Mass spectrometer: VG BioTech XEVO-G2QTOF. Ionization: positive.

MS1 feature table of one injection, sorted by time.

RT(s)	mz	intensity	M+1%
58	217.127	1.8e2	-
58	265.012	1.7e2	-
59	72.081	7.3e2	-
59	307.083	4.3e2	-
59	146.048	2.5e2	-
59	260.072	2.4e2	-
59	335.977	2.2e2	-
59	103.058	1.9e2	-
59	758.115	1.8e2	-
60	605.020	5.2e2	-
60	114.053	2.7e2	-
60	495.019	1.9e2	-
61	442.968	3.1e2	-
64	172.060	7.4e2	-
64	133.049	4.6e2	-
64	233.979	2.7e2	-
64	323.977	2.4e2	-
64	495.012	1.8e2	-
65	405.012	8.5e2	-
65	115.039	7.8e2	-
65	172.097	3.0e2	-
65	345.137	2.8e2	-
65	161.044	2.7e2	-
65	109.026	1.7e2	-
65	319.987	1.6e2	-
66	205.948	5.2e2	-
66	277.030	4.8e2	-
66	141.956	2.7e2	-
66	114.056	2.3e2	-
66	156.064	1.6e2	-
66	428.036	1.6e2	-
66	524.067	1.6e2	-
66	333.961	1.5e2	-
66	205.952	5.8e2	-
66	143.033	5.3e2	-
66	277.971	3.9e2	-
66	113.963	2.0e2	-
66	144.064	1.8e2	-
66	315.006	1.7e2	-
66	285.913	1.6e2	-
67	128.036	4.0e2	-
67	277.934	4.0e2	-
67	174.049	3.4e2	-
67	114.971	1.9e2	-
67	89.023	1.8e2	-
67	231.969	1.6e2	-
67	324.009	1.5e2	-
67	146.122	1.4e2	-
67	174.054	4.7e2	-
67	345.129	4.5e2	-
67	368.006	3.7e2	36
67	171.028	3.1e2	-
67	245.083	3.1e2	-
67	128.032	2.8e2	-
67	146.044	2.7e2	-
67	193.076	1.9e2	-
67	101.020	1.8e2	-
67	349.993	1.6e2	-
67	141.963	1.6e2	-
67	126.055	1.5e2	-
67	156.043	1.4e2	-
68	143.090	3.4e2	-
68	120.065	2.2e2	-
68	259.962	2.0e2	-
68	134.042	1.6e2	-
68	144.981	1.3e2	-
69	162.075	8.5e2	-
69	128.952	4.8e2	-
69	233.982	3.7e2	-
69	245.114	2.4e2	-
69	113.960	1.7e2	-
69	261.034	1.5e2	-
71	72.081	3.8e2	-
71	130.965	3.7e2	-
71	305.966	2.2e2	-
71	217.057	1.9e2	-
71	117.075	1.8e2	-
71	193.929	1.5e2	-
71	202.950	7.9e2	19
71	277.035	3.9e2	-
71	381.087	3.1e2	34
71	317.019	2.9e2	-
71	128.070	2.7e2	-
71	323.986	1.6e2	-
72	146.081	5.1e2	-
72	136.061	3.1e2	-
72	140.993	1.8e2	-
72	275.997	1.5e2	-
72	103.040	1.5e2	-
72	203.053	1.4e2	-
72	131.033	1.8e2	-
73	263.956	4.8e2	-
73	145.051	2.6e2	-
73	201.958	2.0e2	-
73	379.172	2.0e2	-
73	133.052	1.4e2	-
73	128.948	3.7e2	-
73	133.047	2.6e2	-
73	215.969	1.7e2	-
73	438.978	1.3e2	-
